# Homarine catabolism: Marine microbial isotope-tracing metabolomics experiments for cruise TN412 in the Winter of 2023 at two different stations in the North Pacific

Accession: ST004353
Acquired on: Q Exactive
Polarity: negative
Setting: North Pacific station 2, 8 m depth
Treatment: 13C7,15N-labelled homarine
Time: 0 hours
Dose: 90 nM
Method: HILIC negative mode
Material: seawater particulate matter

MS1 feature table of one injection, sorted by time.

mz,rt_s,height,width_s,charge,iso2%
94.029,817,1.9e5,92,-,-
162.078,817,1.3e5,5,-,-
172.051,817,1.0e5,48,-,-
151.050,817,9.7e4,52,-,-
61.027,817,7.6e4,12,-,-
218.068,817,7.0e4,41,-,-
151.070,817,4.7e4,23,-,-
112.003,817,4.3e4,9,-,-
153.066,818,5.6e4,35,-,-
61.017,820,3.9e5,8,-,-
213.074,820,1.2e5,10,-,-
116.927,820,1.2e5,39,-,-
61.036,820,6.4e4,7,-,-
108.027,820,4.4e4,7,-,-
263.912,820,4.1e4,4,-,-
224.094,821,6.2e4,60,-,-
187.073,821,5.6e4,93,-,-
135.982,821,4.2e4,6,-,-
166.952,821,4.0e4,14,-,-
93.019,822,4.6e4,8,-,-
237.089,823,8.8e4,19,-,-
190.062,823,6.3e4,71,-,-
109.003,823,6.1e4,42,-,-
195.067,823,4.7e4,12,-,-
133.013,824,2.5e5,10,-,-
84.008,824,1.4e5,106,-,-
213.089,824,1.2e5,25,-,-
132.019,824,1.2e5,7,-,-
176.082,824,1.0e5,58,-,-
119.048,824,6.7e4,68,-,-
96.044,824,6.7e4,75,-,-
117.091,824,6.5e4,16,-,-
152.082,824,5.2e4,12,-,-
230.068,824,4.9e4,57,-,-
156.041,824,4.4e4,6,-,-
69.008,825,3.7e5,95,-,-
107.037,825,1.5e5,17,-,-
118.004,825,1.0e5,4,-,-
255.100,825,7.9e4,66,-,-
129.045,825,6.5e4,22,-,-
187.098,825,6.2e4,18,-,-
149.082,825,6.0e4,19,-,-
188.082,825,4.9e4,26,-,-
179.093,825,4.4e4,7,-,-
87.019,826,5.2e4,67,-,-
69.016,827,6.0e4,9,-,-
220.945,827,4.6e4,11,-,-
61.003,828,1.2e5,21,-,-
214.080,828,1.1e5,53,-,-
92.013,828,6.7e4,113,-,-
267.100,828,5.2e4,13,-,-
215.068,828,5.1e4,10,-,-
127.014,828,4.3e4,6,-,-
252.100,828,4.3e4,8,-,-
225.089,829,1.3e5,31,-,-
185.046,829,6.4e4,25,-,-
82.048,829,4.5e4,18,-,-
192.089,829,4.2e4,5,-,-
146.054,830,1.0e5,35,-,-
110.024,830,1.0e5,86,-,-
242.105,830,7.4e4,42,-,-
123.067,830,6.8e4,25,-,-
219.088,830,6.2e4,23,-,-
96.032,830,5.9e4,26,-,-
151.070,830,5.8e4,20,-,-
178.073,830,5.6e4,11,-,-
121.003,830,5.2e4,11,-,-
206.068,830,5.1e4,10,-,-
123.019,831,1.9e5,24,-,-
175.024,831,1.8e5,10,-,-
72.008,831,1.3e5,31,-,-
100.998,831,7.6e4,20,-,-
61.036,831,7.6e4,16,-,-
126.066,831,4.7e4,13,-,-
187.081,831,4.7e4,27,-,-
182.056,831,4.1e4,17,-,-
73.016,831,2.1e5,17,-,-
177.041,831,8.4e4,8,-,-
129.030,831,7.0e4,52,-,-
141.020,831,6.4e4,24,-,-
99.055,831,6.3e4,27,-,-
217.073,831,5.8e4,39,-,-
186.067,831,5.1e4,18,-,-
217.084,831,4.9e4,9,-,-
190.918,831,4.8e4,14,-,-
253.085,831,4.6e4,5,-,-
234.099,831,4.4e4,6,-,-
172.062,832,2.7e5,102,-,-
135.055,832,2.3e5,60,-,-
147.055,832,1.1e5,9,-,-
84.044,832,9.5e4,16,-,-
210.059,832,9.0e4,29,-,-
135.019,832,8.5e4,100,-,-
119.035,832,8.4e4,88,-,-
93.045,832,8.3e4,23,-,-
66.017,832,8.2e4,78,-,-
61.027,832,8.1e4,11,-,-
124.014,832,7.8e4,17,-,-
150.959,832,7.5e4,58,-,-
131.060,832,7.0e4,26,-,-
83.032,832,5.3e4,42,-,-
207.953,832,5.3e4,38,-,-
64.005,832,5.3e4,64,-,-
168.041,832,5.3e4,19,-,-
237.124,832,4.7e4,18,-,-
149.046,833,4.3e5,18,-,-
148.961,833,4.0e5,215,-,-
177.078,833,3.6e5,30,-,-
125.035,833,3.5e5,24,-,-
111.019,833,3.2e5,30,-,-
173.083,833,2.9e5,30,1,-
164.046,833,2.5e5,16,-,-
202.073,833,2.5e5,31,-,-
198.078,833,2.5e5,77,-,-
110.043,833,2.3e5,16,-,-
108.056,833,2.3e5,30,-,-
165.077,833,2.2e5,15,-,-
114.019,833,2.1e5,30,-,-
135.067,833,2.1e5,21,-,-
173.046,833,2.0e5,31,-,-
216.089,833,2.0e5,87,-,-
139.050,833,1.9e5,17,-,-
138.030,833,1.7e5,30,-,-
135.030,833,1.6e5,29,-,-
203.093,833,1.5e5,30,-,-
137.046,833,1.4e5,16,-,-
191.093,833,1.4e5,30,-,-
112.039,833,1.2e5,31,-,-
158.055,833,1.1e5,8,-,-
230.105,833,9.5e4,23,-,-
218.104,833,9.3e4,6,-,-
85.040,833,8.9e4,33,-,-
243.100,833,8.6e4,31,-,-
215.094,833,8.5e4,16,-,-
61.004,833,8.2e4,13,-,-
131.043,833,7.7e4,29,-,-
87.019,833,7.5e4,6,-,-
96.019,833,6.9e4,34,-,-
192.077,833,6.2e4,51,-,-
168.077,833,6.0e4,31,-,-
85.003,833,6.0e4,44,-,-
64.018,833,5.9e4,19,-,-
257.116,833,5.8e4,9,-,-
156.041,833,5.3e4,10,-,-
246.100,833,5.2e4,19,-,-
83.993,833,5.2e4,62,-,-
153.030,833,5.0e4,13,-,-
148.070,833,4.8e4,18,-,-
151.039,833,4.0e4,34,-,-
174.078,834,1.2e5,53,-,-
205.073,834,9.8e4,52,-,-
180.077,834,8.9e4,14,-,-
108.044,834,7.2e4,65,-,-
88.003,834,5.1e4,21,-,-
264.101,834,4.2e4,10,-,-
103.003,835,2.3e5,10,-,-
206.952,835,2.0e5,118,-,-
223.074,835,6.5e4,146,-,-
108.027,835,4.1e4,14,-,-
68.024,836,5.1e4,24,-,-
165.019,837,2.9e5,11,-,-
96.959,837,1.4e5,10,-,-
121.029,837,1.4e5,14,-,-
165.041,838,7.9e4,17,-,-
61.036,838,6.6e4,12,-,-
181.051,838,5.3e4,14,-,-
138.066,839,3.7e5,32,-,-
137.035,839,2.4e5,31,-,-
179.056,839,1.9e5,16,-,-
96.008,839,1.8e5,30,-,-
115.003,839,8.3e4,12,-,-
215.010,839,7.6e4,34,-,-
167.057,839,7.2e4,98,-,-
92.959,839,4.1e4,11,-,-
204.089,840,1.3e5,17,-,-
256.947,840,7.6e4,71,-,-
71.013,840,7.5e4,51,-,-
115.050,840,7.4e4,49,-,-
226.073,840,7.4e4,7,-,-
241.085,840,7.1e4,5,-,-
226.922,840,5.7e4,20,-,-
80.011,840,5.0e4,21,-,-
251.105,840,4.9e4,18,-,-
174.041,841,4.8e4,7,-,-
133.984,842,2.3e5,86,-,-
192.972,843,1.3e5,110,-,-
141.001,844,8.2e4,9,-,-
61.004,844,6.3e4,19,-,-
253.085,845,5.2e4,6,-,-
129.045,845,5.1e4,8,-,-
263.912,845,4.6e4,14,-,-
220.084,846,4.4e4,6,-,-
144.043,847,4.2e4,7,-,-
140.046,848,1.7e5,7,-,-
191.057,848,1.1e5,75,-,-
121.028,848,8.3e4,18,-,-
213.089,849,9.6e4,24,-,-
224.094,849,7.6e4,12,-,-
115.014,849,6.6e4,9,-,-
99.055,849,6.3e4,21,-,-
80.024,849,5.8e4,42,-,-
241.923,849,4.9e4,5,-,-
129.091,850,8.4e4,32,-,-
61.036,850,7.8e4,30,-,-
61.027,851,9.2e4,27,-,-
149.962,851,7.2e4,50,-,-
94.963,851,6.2e4,29,-,-
61.008,851,4.5e4,12,-,-
215.010,852,5.1e4,49,-,-
61.017,854,3.9e5,5,-,-
145.013,854,6.9e4,7,-,-
207.953,855,5.6e4,42,-,-
188.083,856,5.3e4,21,-,-
129.045,856,4.8e4,9,-,-
195.067,856,4.5e4,12,-,-
134.059,856,4.5e4,8,-,-
61.004,857,7.8e4,13,-,-
180.958,857,4.2e4,6,-,-
241.012,859,6.7e4,7,-,-
92.959,859,4.1e4,5,-,-
185.046,861,7.8e4,40,-,-
263.912,861,5.8e4,7,-,-
151.070,861,5.8e4,8,-,-
187.098,861,4.9e4,22,-,-
144.019,861,4.6e4,11,-,-
220.945,861,4.6e4,12,-,-
253.085,861,4.4e4,9,-,-
80.024,861,4.2e4,13,-,-
215.068,861,4.1e4,13,-,-
109.003,862,5.7e4,15,-,-
61.002,863,2.7e5,6,-,-
156.942,863,8.1e4,71,-,-
112.051,863,6.3e4,26,-,-
100.998,863,5.8e4,18,-,-
64.018,863,5.7e4,19,-,-
68.024,863,5.6e4,18,-,-
220.084,863,5.5e4,25,-,-
69.016,863,5.4e4,8,-,-
222.930,863,5.2e4,47,-,-
164.057,863,4.6e4,18,-,-
112.059,863,4.1e4,7,-,-
206.068,863,4.0e4,6,-,-
123.038,864,6.2e4,46,-,-
96.027,864,5.0e4,9,-,-
83.032,864,5.0e4,15,-,-
214.933,864,4.0e4,18,-,-
214.109,865,4.2e4,35,-,-
105.032,865,4.1e4,15,-,-
61.043,866,4.0e4,10,-,-
135.970,867,3.9e4,8,-,-
141.020,868,5.6e4,36,-,-
156.041,868,5.0e4,11,-,-
168.041,868,4.8e4,18,-,-
186.067,868,4.3e4,16,-,-
135.944,869,1.8e5,100,-,-
121.029,870,1.1e5,9,-,-
226.921,870,4.9e4,28,-,-
116.927,871,1.4e5,72,-,-
83.993,871,5.0e4,8,-,-
180.958,871,4.8e4,12,-,-
157.011,871,4.5e4,42,-,-
152.082,871,4.4e4,18,-,-
170.072,871,4.3e4,6,-,-
191.975,872,1.2e5,28,-,-
107.037,872,1.2e5,25,-,-
136.014,872,4.3e4,20,-,-
174.042,872,4.1e4,4,-,-
164.939,872,3.9e4,20,-,-
263.912,873,5.2e4,17,-,-
244.084,874,4.3e4,15,-,-
115.006,874,4.1e4,6,-,-
239.105,876,8.0e4,12,-,-
158.055,876,6.1e4,34,-,-
87.019,876,5.4e4,43,-,-
190.918,876,4.5e4,36,-,-
127.050,877,1.3e5,14,-,-
155.036,877,1.0e5,10,-,-
178.073,877,6.0e4,25,-,-
201.089,877,6.0e4,36,-,-
151.070,877,4.4e4,12,-,-
69.016,877,4.4e4,6,-,-
135.982,877,4.3e4,6,-,-
126.019,877,4.1e4,10,-,-
106.016,877,4.0e4,15,-,-
132.039,878,8.5e4,30,-,-
219.088,878,5.0e4,23,-,-
121.029,879,9.4e4,15,-,-
61.027,879,8.3e4,20,-,-
61.998,880,1.1e5,30,-,-
156.000,880,7.1e4,5,-,-
188.954,880,4.3e4,4,-,-
269.116,880,3.9e4,10,-,-
61.036,881,7.3e4,9,-,-
237.124,883,4.6e4,53,-,-
238.949,883,4.6e4,9,-,-
93.019,884,4.8e4,11,-,-
61.005,885,8.7e4,13,-,-
64.005,886,5.8e4,18,-,-
80.000,886,4.4e4,12,-,-
176.065,887,4.9e4,19,-,-
102.055,887,4.5e4,10,-,-
226.073,888,6.2e4,27,-,-
146.035,889,2.5e5,17,-,-
113.035,889,1.9e5,34,-,-
98.035,889,1.7e5,14,-,-
121.029,889,8.3e4,6,-,-
240.089,889,8.0e4,12,-,-
164.057,889,6.5e4,7,-,-
168.077,889,5.6e4,13,-,-
190.062,889,5.4e4,12,-,-
215.094,889,5.3e4,20,-,-
64.018,889,5.3e4,12,-,-
109.003,889,5.2e4,14,-,-
179.093,889,5.1e4,6,-,-
149.071,889,5.0e4,6,-,-
134.960,889,4.9e4,15,-,-
139.062,889,4.8e4,41,-,-
190.081,889,4.4e4,10,-,-
148.070,889,4.3e4,6,-,-
109.051,889,4.2e4,10,-,-
135.030,890,1.6e5,15,-,-
97.003,890,9.4e4,29,-,-
66.017,890,7.7e4,37,-,-
174.940,890,7.5e4,33,-,-
160.070,890,6.6e4,41,-,-
85.003,890,6.2e4,37,-,-
136.014,890,4.3e4,13,-,-
244.084,890,4.2e4,6,-,-
135.038,891,5.3e4,13,-,-
91.012,891,4.5e4,5,-,-
61.017,892,2.8e5,8,-,-
242.105,892,8.3e4,13,-,-
103.029,892,6.7e4,6,-,-
80.024,892,6.0e4,22,-,-
68.024,892,5.9e4,12,-,-
131.060,892,5.5e4,9,-,-
215.068,892,5.4e4,12,-,-
188.046,892,4.6e4,5,-,-
187.098,892,4.5e4,9,-,-
151.070,892,4.0e4,13,-,-
153.066,893,4.1e4,13,-,-
189.078,896,4.2e5,42,-,-
103.998,896,2.7e5,6,-,-
61.115,899,4.0e5,5,-,-
99.019,899,3.0e5,18,-,-
119.060,900,3.3e5,7,-,-
75.008,900,3.1e5,19,-,-
157.015,901,3.4e5,186,-,-
198.919,902,4.0e5,11,-,-
226.921,902,3.7e5,7,-,-
123.705,902,3.0e5,11,-,-
81.952,903,4.4e5,15,-,-
138.066,903,4.3e5,27,-,-
87.044,903,2.8e5,108,-,-
332.838,904,4.2e5,11,-,-
96.889,904,3.5e5,19,-,-
74.024,906,4.2e5,16,-,-
89.013,908,4.1e5,23,-,-
213.073,910,2.7e5,16,-,-
67.029,911,4.3e5,14,-,-
99.019,911,3.8e5,35,-,-
135.055,911,2.4e5,15,-,-
189.078,911,4.3e5,16,-,-
157.015,911,3.6e5,49,-,-
202.073,911,2.9e5,7,-,-
161.046,911,2.6e5,13,-,-
191.013,911,2.2e5,6,-,-
121.040,912,4.3e5,15,-,-
173.046,912,3.7e5,9,-,-
198.078,912,3.4e5,12,-,-
177.078,912,2.9e5,6,-,-
133.040,913,3.9e5,16,-,-
116.024,913,3.8e5,8,-,-
172.062,913,3.2e5,9,-,-
150.030,913,1.7e5,10,-,-
186.078,914,3.8e5,17,-,-
103.998,915,3.3e5,23,-,-
87.044,915,2.9e5,67,-,-
160.051,916,2.9e5,9,-,-
115.075,916,2.4e5,50,-,-
61.027,917,1.7e5,8,-,-
98.024,918,3.4e5,48,-,-
115.029,918,1.5e5,9,-,-
113.035,919,2.0e5,15,-,-
76.003,920,1.9e5,15,-,-
164.082,920,1.2e5,40,-,-
184.007,920,1.1e5,7,-,-
108.056,921,1.9e5,39,-,-
139.050,921,1.9e5,5,-,-
135.030,921,1.7e5,5,-,-
201.078,921,1.5e5,38,-,-
143.107,921,1.4e5,13,-,-
165.077,921,1.4e5,40,-,-
117.020,921,1.3e5,9,-,-
203.093,921,1.1e5,39,-,-
121.028,923,1.1e5,23,-,-
110.043,924,1.5e5,40,-,-
183.067,924,1.4e5,38,-,-
434.801,924,1.3e5,7,-,-
87.008,924,9.8e4,34,-,-
